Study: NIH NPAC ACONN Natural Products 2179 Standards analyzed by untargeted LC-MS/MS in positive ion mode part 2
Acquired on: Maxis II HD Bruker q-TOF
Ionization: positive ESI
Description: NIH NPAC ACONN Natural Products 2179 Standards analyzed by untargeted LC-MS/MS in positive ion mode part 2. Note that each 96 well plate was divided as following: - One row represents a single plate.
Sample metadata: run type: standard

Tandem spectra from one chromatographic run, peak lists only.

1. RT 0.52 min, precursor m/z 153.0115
{150.9584  5, 142.9967  4, 141.9862  14, 141.0154  40, 140.9807  23, 139.0003  7, 135.9303  6, 134.9316  4, 132.0181  6, 123.9717  4, 123.9299  4, 123.0070  26, 122.9692  15, 120.9945  3, 118.9440  3, 118.0198  5, 117.9196  5, 111.0180  5, 110.0192  28, 109.0115  7, 108.9915  11, 108.9602  6, 106.9932  4, 106.9199  4, 104.9946  21, 101.0128  45, 100.9968  7, 100.0047  6, 97.0088  100, 92.0112  3, 90.9786  8, 90.9480  18, 88.9946  5, 79.0197  29, 78.9959  40, 72.9358  5}

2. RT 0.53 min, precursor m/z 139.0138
{136.9802  2, 132.9628  2, 127.9770  3, 125.9766  3, 125.9486  2, 124.9634  3, 123.9828  7, 122.9701  10, 120.9358  2, 118.0157  8, 110.1367  2, 110.0190  3, 108.9865  5, 106.9967  3, 105.9993  3, 105.9676  3, 104.9587  10, 100.9967  4, 99.0044  7, 97.0091  100, 96.0002  3, 93.9812  3, 91.9861  3, 90.9874  3, 88.9922  5, 88.1164  3, 80.9958  3, 79.0185  5, 78.9968  26}

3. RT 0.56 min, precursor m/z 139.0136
{132.9629  3, 123.9754  9, 122.9675  16, 120.9892  3, 118.0177  8, 115.0177  2, 109.9899  2, 109.9640  2, 109.0141  3, 108.9907  9, 106.0092  3, 104.9587  7, 101.9915  2, 100.9978  7, 99.0039  13, 97.0072  100, 95.0114  3, 94.0200  3, 91.9911  4, 88.9918  15, 87.9999  4, 85.9936  3, 81.0061  2, 79.0430  4, 79.0193  7, 78.9961  36}

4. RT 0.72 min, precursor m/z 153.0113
{150.9545  18, 142.0209  4, 141.9951  11, 141.0160  75, 140.9788  19, 139.0019  2, 136.9347  4, 132.0119  6, 127.9728  13, 124.9847  11, 123.0067  39, 122.9710  6, 120.9898  4, 120.9409  12, 118.9868  11, 118.0165  5, 115.0195  5, 112.0263  4, 110.0182  58, 109.0105  20, 108.9889  22, 106.9910  13, 105.0172  6, 104.9949  12, 104.9616  6, 101.0152  6, 97.0078  100, 90.9794  11, 90.9537  11, 88.9931  16, 88.9639  7, 88.9096  4, 87.9050  14, 80.0158  6, 79.0137  13, 78.9963  91}

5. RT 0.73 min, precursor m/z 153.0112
{142.9942  9, 141.9871  11, 141.0178  26, 140.9809  22, 139.0015  15, 138.9502  7, 135.9189  4, 132.0139  4, 128.9870  4, 125.9948  5, 125.9567  11, 123.9900  5, 123.0086  17, 122.9691  14, 120.9954  5, 118.0156  4, 116.9861  5, 116.9336  6, 115.0202  4, 115.0007  7, 110.0202  38, 109.0991  6, 108.9883  15, 108.9580  6, 106.9782  5, 104.9955  21, 101.0145  22, 97.0082  100, 91.9914  5, 90.9789  7, 90.9449  15, 88.9937  10, 87.9076  12, 79.0208  46, 78.9950  38, 72.9332  6}

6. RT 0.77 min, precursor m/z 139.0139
{129.0015  2, 127.9771  3, 126.9933  3, 125.9579  3, 124.9656  7, 123.9749  6, 122.9712  6, 118.9805  3, 118.0156  10, 117.0127  2, 116.9957  2, 116.9675  3, 115.0189  8, 110.0110  3, 109.0132  8, 108.9948  3, 104.9655  5, 100.9959  5, 99.0029  4, 97.0070  100, 95.9988  4, 90.9760  3, 88.9870  7, 87.9830  3, 86.9846  5, 78.9958  11}

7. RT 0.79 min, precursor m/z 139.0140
{125.9584  3, 124.9845  3, 123.9771  12, 120.9929  6, 118.0155  4, 117.0055  4, 109.0108  7, 104.9583  5, 101.0047  3, 97.9943  4, 97.0080  100, 95.0066  3, 92.9785  3, 90.9878  4, 88.9934  3, 79.0192  8, 78.9973  7}

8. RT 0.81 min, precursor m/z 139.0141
{125.9884  3, 124.9597  4, 123.9775  3, 122.9706  5, 120.9675  6, 119.0158  5, 118.0184  4, 109.0959  8, 109.0110  12, 108.9830  2, 104.9622  4, 99.0051  7, 97.0073  100, 95.0094  10, 92.9843  3, 92.9229  2, 90.9792  9, 89.9521  3, 89.0088  4, 88.9934  9, 88.9631  4, 86.0030  9, 79.0201  8, 78.9970  49, 78.0107  3, 75.9546  6}

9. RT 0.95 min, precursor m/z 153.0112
{150.9481  4, 143.9655  5, 142.9967  3, 142.9738  3, 141.9904  18, 141.0158  43, 140.9788  24, 140.0041  3, 138.9980  14, 135.9484  7, 132.9492  4, 123.0086  22, 122.9685  22, 121.9981  5, 119.0093  6, 118.0195  7, 115.0136  4, 114.0042  7, 110.0174  21, 109.0116  5, 108.9905  6, 108.8566  3, 106.9909  4, 105.9982  6, 104.9940  10, 104.9578  6, 101.0153  19, 97.0079  100, 96.9818  3, 90.9800  6, 90.9526  13, 88.9908  15, 88.9645  3, 87.9053  14, 79.0203  16, 78.9961  58}

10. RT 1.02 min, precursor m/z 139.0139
{131.0007  6, 126.9642  6, 125.9666  10, 125.0018  6, 124.9668  14, 122.9682  30, 120.9877  11, 118.0169  13, 116.9678  6, 109.9635  5, 109.0127  29, 108.9495  5, 104.9582  7, 103.9965  13, 98.9976  6, 98.0147  8, 97.0073  100, 95.9966  15, 90.9601  6, 88.9989  11, 86.9915  14, 79.0207  27, 78.9964  62, 70.9897  4}

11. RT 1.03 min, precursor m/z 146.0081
{136.9151  15, 134.9171  9, 129.9632  9, 123.9927  7, 119.9482  6, 118.9392  7, 118.9061  8, 117.9957  5, 117.9101  6, 116.9096  19, 116.0027  4, 108.9438  5, 104.0152  100, 102.9548  5, 101.9060  6, 96.0008  9, 95.0095  67, 94.9894  10, 92.9269  9, 90.9478  16, 86.9894  6, 86.0043  39, 80.0105  5, 71.9270  6}

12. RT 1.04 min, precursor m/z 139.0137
{126.9711  4, 124.9836  3, 122.9691  13, 120.9918  7, 120.0232  4, 118.0159  13, 117.0113  4, 116.9660  8, 115.0154  6, 109.9945  5, 109.0127  16, 105.9648  3, 101.9862  6, 99.0057  8, 97.0078  100, 96.9816  8, 95.9991  5, 95.0080  5, 88.9903  4, 86.0033  6, 80.9927  3, 79.0199  5, 78.9968  16, 76.9641  6}

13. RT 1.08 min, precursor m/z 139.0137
{128.9817  5, 125.0056  4, 124.9631  7, 122.9679  5, 120.9559  6, 116.9991  5, 116.9687  5, 115.9926  11, 115.0154  9, 111.0266  15, 110.9874  4, 109.9640  9, 109.0143  12, 107.9429  6, 105.9761  8, 104.9601  12, 100.9970  7, 99.0016  6, 98.0328  3, 97.0087  100, 95.0078  19, 92.9899  8, 91.9516  7, 88.9940  21, 86.9920  7, 79.0239  8, 78.9964  50}

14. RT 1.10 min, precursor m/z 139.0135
{136.9594  4, 125.9591  3, 123.9771  16, 122.9715  14, 120.9912  7, 116.9654  3, 115.0182  4, 109.1111  3, 109.0075  5, 107.9420  8, 104.9565  10, 99.9738  3, 99.0042  20, 97.0077  100, 93.0380  8, 90.9792  9, 89.9279  4, 88.9947  7, 88.9656  2, 87.0811  5, 86.9992  9, 79.0132  10, 78.9965  69, 76.9619  4}

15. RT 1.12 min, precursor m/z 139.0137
{135.9412  2, 134.9638  4, 126.9822  4, 125.0114  4, 123.9807  10, 123.0037  3, 122.9704  11, 119.9941  4, 118.9838  4, 118.0221  9, 115.9668  4, 115.0158  3, 110.9907  5, 109.0117  6, 108.9827  4, 106.9639  4, 104.9915  2, 104.9702  5, 104.0156  4, 102.9980  9, 98.9981  7, 97.9931  5, 97.0078  100, 96.9734  5, 95.0119  6, 90.9797  7, 88.9921  18, 79.0194  8, 78.9959  47, 77.9748  6}

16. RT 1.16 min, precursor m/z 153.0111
{150.9629  14, 143.9855  5, 142.9837  5, 141.9784  17, 141.0168  30, 140.9811  24, 140.9267  5, 139.0010  20, 138.9527  4, 125.0045  6, 124.9803  5, 123.0080  25, 122.9676  9, 118.0096  7, 116.9996  7, 115.0159  5, 111.0189  6, 109.0108  8, 108.9926  19, 106.9915  6, 104.9953  28, 104.9589  6, 102.1399  6, 101.0126  24, 99.0123  6, 98.0114  7, 97.0076  100, 93.0122  5, 92.9799  13, 92.9489  9, 90.9763  7, 90.9481  15, 88.9916  28, 87.9094  4, 78.9968  91, 74.9299  12}

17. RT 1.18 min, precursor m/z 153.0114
{143.0195  3, 142.9932  5, 142.9667  5, 141.9885  4, 141.0164  13, 140.9758  8, 139.0007  10, 138.9466  7, 136.9377  4, 135.9324  4, 134.9441  4, 132.0143  5, 124.9814  4, 123.9741  4, 123.0071  13, 122.9906  4, 122.9675  3, 118.0186  6, 109.0086  5, 108.9832  6, 104.9927  24, 101.0137  18, 100.0065  7, 97.0078  100, 95.0118  5, 93.9818  6, 90.9486  6, 88.9932  4, 87.9064  5, 83.0664  9, 79.0212  17, 78.9951  40, 72.9339  3}

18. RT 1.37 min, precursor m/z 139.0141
{125.9593  9, 123.9741  13, 122.9625  10, 120.9911  9, 119.9413  8, 118.0171  7, 116.9635  8, 110.0087  8, 108.9905  5, 107.9373  8, 107.1316  4, 106.9530  10, 105.9620  6, 104.9579  4, 101.9338  4, 99.0006  5, 97.9977  8, 97.0075  100, 96.9180  9, 95.9935  10, 95.0129  8, 89.0129  10, 88.9942  16, 86.9874  3, 86.0026  7, 81.0270  8, 79.0209  15, 78.9966  69, 76.9626  8}

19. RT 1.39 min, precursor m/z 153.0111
{150.9600  7, 143.0147  7, 141.9884  22, 141.9338  10, 141.1196  8, 141.0141  36, 140.9823  35, 138.9974  6, 132.0027  10, 127.9639  7, 125.9482  5, 123.0073  35, 122.9687  7, 118.0167  10, 116.9685  11, 110.0202  63, 108.9912  40, 108.9585  22, 107.9841  8, 106.9729  13, 104.9968  25, 104.9588  7, 97.0080  100, 96.9510  10, 92.0082  5, 90.9799  9, 90.9487  15, 88.9928  9, 79.0239  10, 78.9960  84}

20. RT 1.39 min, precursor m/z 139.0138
{135.8998  5, 127.9698  4, 123.9746  8, 122.9704  7, 120.9791  5, 116.9695  6, 109.9612  7, 109.0138  7, 106.9849  10, 105.9678  6, 101.0055  6, 100.0068  7, 99.0032  7, 98.9589  7, 97.0077  100, 94.9699  6, 88.9852  7, 88.9633  6, 87.9899  7, 86.9871  2, 78.9967  37, 77.9898  8}

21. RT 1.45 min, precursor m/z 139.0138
{122.9695  6, 117.9700  16, 116.9642  26, 115.0157  8, 108.9927  11, 105.0125  8, 104.9584  23, 103.9801  6, 101.9902  22, 99.0020  19, 97.0093  100, 95.9988  25, 89.0087  15, 88.9914  16, 88.0172  6, 82.9767  11, 80.0196  8, 79.0239  22, 78.9968  77, 76.9635  20}

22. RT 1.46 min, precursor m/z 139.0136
{136.9274  5, 135.9556  6, 124.9621  4, 122.9721  19, 120.9951  3, 118.0166  8, 116.9971  4, 116.9640  3, 115.0201  11, 109.9608  3, 109.0120  6, 108.9902  6, 103.9715  5, 99.9981  6, 99.0040  18, 98.9902  12, 97.0074  100, 95.0090  5, 89.9960  8, 86.9900  11, 79.0212  19, 78.9958  31, 77.9884  9, 77.0177  7}

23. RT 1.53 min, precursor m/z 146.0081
{137.9357  5, 134.9207  41, 132.9212  5, 131.9023  4, 120.9231  5, 118.0012  5, 116.9939  6, 116.9066  7, 116.0042  13, 109.9547  4, 108.9565  9, 107.9791  3, 106.9782  5, 104.0579  4, 104.0143  19, 103.9038  5, 96.9974  9, 95.9992  32, 95.9538  8, 95.1114  2, 95.0090  100, 92.9485  5, 90.9446  9, 88.9966  2, 88.9663  11, 88.9155  5, 87.9291  7, 87.8932  4, 86.9936  24, 86.0027  7, 77.9833  7, 71.9306  13}

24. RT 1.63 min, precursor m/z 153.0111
{143.9936  6, 142.0198  3, 141.9859  9, 141.0165  12, 140.9783  21, 137.0197  8, 134.9184  4, 127.0018  6, 126.9639  7, 123.0567  4, 123.0132  39, 122.9691  8, 119.9306  4, 118.0179  11, 116.9100  3, 115.9824  6, 110.0216  23, 108.9919  16, 106.9725  5, 105.9864  10, 104.9931  11, 104.9567  11, 101.0093  8, 97.0088  100, 92.9511  8, 90.9776  7, 90.9456  8, 88.9970  13, 79.0201  10, 78.9966  41, 78.0139  5, 69.9442  9}

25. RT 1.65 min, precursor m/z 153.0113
{150.9534  6, 144.0471  6, 142.9930  17, 141.9884  13, 141.0169  35, 140.9801  31, 139.0028  3, 124.0013  5, 123.0084  17, 122.9701  5, 118.0176  7, 115.0138  12, 111.0162  9, 110.0225  6, 108.9878  9, 108.9539  5, 108.0788  4, 106.9915  5, 106.9791  4, 104.9956  5, 104.9596  9, 102.0117  7, 101.0150  49, 100.0920  11, 97.0080  100, 92.0563  5, 90.9819  4, 90.9480  4, 88.9927  20, 88.9787  11, 87.9059  6, 86.9949  8, 83.9925  8, 78.9964  70}

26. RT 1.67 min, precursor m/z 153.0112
{143.9655  5, 142.9918  3, 141.9882  11, 141.0173  8, 140.9782  12, 137.0218  3, 133.9409  3, 132.0116  3, 125.9550  4, 123.9775  6, 123.0089  7, 122.9681  3, 120.9889  8, 118.0168  16, 116.9980  4, 115.9682  2, 113.9931  4, 109.0120  11, 108.9557  3, 107.9475  3, 104.9945  8, 104.9302  3, 101.0125  11, 100.9459  2, 97.0083  100, 96.9874  5, 94.9753  3, 92.9980  2, 91.9495  5, 91.0187  3, 90.9787  6, 90.9491  3, 88.9901  3, 80.9982  3, 78.9966  30, 72.9256  3}

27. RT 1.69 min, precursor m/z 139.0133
{127.9621  6, 124.9886  4, 124.9639  7, 123.9772  33, 122.9650  7, 120.9893  7, 116.9650  13, 115.0174  13, 110.0069  9, 109.0092  9, 108.9911  7, 104.9574  11, 99.0638  9, 99.0005  10, 97.0072  100, 95.9981  7, 95.0085  10, 92.9942  10, 88.9641  4, 87.9609  5, 87.9302  9, 86.0045  9, 80.0071  5, 78.9956  60, 76.9932  10, 74.9854  16}

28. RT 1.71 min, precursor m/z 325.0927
{325.0888  94, 283.2082  5, 275.0358  5, 265.9355  5, 264.9742  7, 260.9236  8, 248.1224  4, 247.0052  5, 246.9310  19, 215.0277  20, 204.9416  38, 201.0064  7, 190.0043  7, 189.9193  24, 186.9900  6, 186.9290  100, 186.8901  6, 184.0701  6, 180.9829  6, 171.9032  31, 168.9180  24, 159.0108  10, 153.8943  5, 153.0186  7, 152.9517  5, 151.0468  7, 144.9333  7, 143.0111  18, 141.0655  9, 134.9986  6, 132.9830  11, 128.9833  6, 105.9673  7, 91.9032  5, 88.9527  12, 88.9343  7}

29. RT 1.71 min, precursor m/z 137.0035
{125.0139  6, 121.0919  5, 120.9650  4, 118.9996  6, 117.1602  4, 116.9780  8, 104.0103  11, 100.9836  7, 98.0015  7, 96.9983  8, 96.0005  34, 95.0907  5, 95.0097  100, 94.8791  4, 92.9952  6, 86.9920  75, 86.9085  7, 86.0040  16, 85.0594  4, 78.9981  5, 78.0146  6, 77.9884  14, 76.9915  7}

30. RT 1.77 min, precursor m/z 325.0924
{325.0919  100, 298.0765  8, 269.0312  9, 259.0262  6, 247.1114  21, 246.9301  35, 243.0434  6, 216.0471  6, 204.9372  22, 203.9904  7, 189.9145  19, 187.9270  18, 187.0061  40, 186.9300  69, 172.9098  4, 172.0055  10, 171.9033  28, 168.9801  7, 168.9177  31, 160.0603  7, 156.0289  8, 155.8907  4, 143.0181  15, 138.0199  7, 129.0266  7, 126.9244  17, 123.9772  10, 109.0585  9, 79.0213  8}

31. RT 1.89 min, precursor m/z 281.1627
{264.0916  6, 245.0302  8, 243.0878  11, 227.0193  14, 223.0571  6, 221.0693  11, 207.0086  9, 203.0671  17, 194.0666  14, 193.1674  14, 189.1041  9, 179.0594  7, 160.1143  10, 145.0530  13, 134.9577  12, 127.0043  8, 123.1170  11, 123.0779  9, 115.0388  8, 103.0400  22, 102.1014  9, 101.0953  46, 97.0267  23, 94.0378  7, 85.0281  65, 83.0852  100}

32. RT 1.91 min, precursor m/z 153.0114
{141.9857  5, 141.0164  31, 140.9676  8, 139.0425  4, 138.9996  4, 138.9634  10, 125.9547  17, 124.9863  19, 123.9728  5, 123.0101  18, 122.9668  16, 120.9431  5, 120.0347  8, 115.9146  4, 110.0212  15, 109.0076  7, 108.9883  3, 106.9220  3, 104.9970  42, 101.0137  21, 100.9432  8, 97.0077  100, 90.9483  8, 90.9052  5, 88.9879  9, 80.0608  7, 79.0217  4, 78.9961  11, 74.9282  5, 70.9335  7}

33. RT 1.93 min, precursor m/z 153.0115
{143.9661  7, 141.9894  6, 141.0140  18, 140.9787  18, 139.0006  11, 138.9556  4, 134.9169  4, 132.0137  7, 124.9857  8, 124.9673  10, 123.9765  8, 123.0078  22, 122.9719  8, 120.9410  6, 118.0143  11, 117.9100  4, 110.0555  5, 110.0178  4, 109.9604  5, 109.0128  31, 108.9910  13, 106.9669  10, 104.9430  11, 102.0137  7, 101.0062  9, 100.9435  4, 98.9921  5, 97.0082  100, 95.0520  9, 90.9785  11, 87.9039  4, 82.0393  5, 78.9963  66, 78.0134  7, 71.9252  8, 70.9395  8}

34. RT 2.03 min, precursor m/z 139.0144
{124.9769  13, 122.9682  14, 120.9898  6, 118.9801  8, 108.0150  11, 104.0162  28, 101.9401  9, 100.0064  12, 99.0031  11, 97.0072  100, 95.0096  28, 88.9936  28, 86.9871  15, 86.9723  20, 80.9380  15, 79.9852  15, 79.0203  32, 78.9976  35, 77.9885  14}

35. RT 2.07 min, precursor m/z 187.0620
{181.9530  11, 176.9658  13, 174.9734  9, 168.9490  8, 163.9187  15, 160.9512  7, 159.0675  11, 159.0065  18, 158.9554  7, 156.0276  7, 155.9547  9, 151.0943  10, 146.1944  9, 144.0571  13, 143.9866  15, 143.9281  9, 141.9403  6, 136.9517  18, 135.9924  9, 134.9028  6, 131.0566  7, 128.9452  12, 127.9879  23, 118.9693  9, 118.9418  4, 117.9602  6, 113.0233  100, 111.0439  5, 106.0045  10, 90.9053  11, 85.0278  12, 78.9481  12}

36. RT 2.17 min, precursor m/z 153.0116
{148.9841  4, 143.9659  9, 143.1839  6, 141.9840  6, 141.0129  27, 140.9807  20, 138.9980  6, 138.9498  7, 134.9604  8, 127.9690  6, 123.0060  9, 111.0249  7, 110.0177  20, 109.0120  14, 108.9496  5, 107.9728  7, 106.8462  4, 104.9902  8, 100.9433  3, 97.0084  100, 91.9487  6, 90.9691  7, 90.9467  12, 89.9013  4, 87.9072  5, 79.0203  14, 78.9971  52, 74.9293  15}

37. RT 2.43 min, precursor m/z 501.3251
{483.3099  37, 465.3047  95, 435.3028  27, 417.2821  26, 407.2997  35, 389.2719  31, 377.3029  24, 303.2038  24, 255.1711  31, 239.1786  79, 237.1550  31, 223.1573  26, 219.1175  27, 215.1431  57, 203.1416  28, 199.1481  52, 197.1308  50, 195.1156  26, 191.1445  27, 185.1319  51, 181.1024  24, 171.1166  30, 164.1167  24, 159.1217  60, 157.1055  43, 149.0576  32, 147.1152  52, 145.1007  65, 145.0310  56, 135.1162  100, 131.0928  45, 121.1024  49, 107.0861  86, 105.0722  38, 95.0854  33, 93.0757  26}

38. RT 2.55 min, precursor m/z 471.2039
{407.2964  2, 381.1509  2, 376.7327  2, 335.0926  27, 317.0932  4, 265.1096  3, 249.0919  3, 248.0969  13, 247.0935  100, 233.0797  2, 230.1192  3, 207.1006  5, 187.1414  3, 165.0876  3, 163.0358  5, 160.0982  3, 155.1094  2, 155.0356  2, 147.0471  5, 145.0683  7, 145.0484  4, 144.0437  8, 142.0741  2, 136.0612  6, 135.1214  4, 133.1000  3, 131.0506  3, 127.0404  3, 115.0544  2, 81.0379  2}

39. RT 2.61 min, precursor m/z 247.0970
{247.0938  100, 243.0122  3, 227.0308  4, 225.0391  6, 209.0929  5, 187.0007  9, 186.9278  5, 180.0424  4, 173.0984  3, 171.9047  14, 168.9858  3, 168.9202  10, 166.9940  3, 165.0566  4, 161.1024  3, 159.0038  11, 153.8977  4, 153.0708  3, 147.0419  7, 145.0972  3, 143.0124  5, 140.9987  11, 138.0248  8, 134.9819  7, 133.1016  3, 124.0845  3, 109.0646  7, 108.9123  8, 105.0722  5, 104.0550  4, 95.0465  6, 93.0701  4, 91.0471  3, 83.0411  3, 79.0201  4, 76.9682  4}

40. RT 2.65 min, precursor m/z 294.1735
{294.1713  63, 276.1570  11, 258.1528  18, 232.1664  12, 230.1589  11, 209.1166  11, 205.0890  5, 192.1053  13, 191.1075  28, 174.0921  21, 173.0974  11, 163.1134  14, 162.0884  8, 153.0552  64, 152.9931  6, 146.1015  9, 145.1002  26, 143.0864  7, 135.1180  5, 135.0445  16, 131.0477  7, 130.0664  8, 129.0711  6, 123.0431  5, 121.0999  11, 121.0620  7, 119.0835  14, 117.0720  6, 107.0500  7, 95.0881  6, 95.0490  9, 93.0670  6, 91.0554  20, 87.0597  9, 86.0592  100, 79.0565  11}
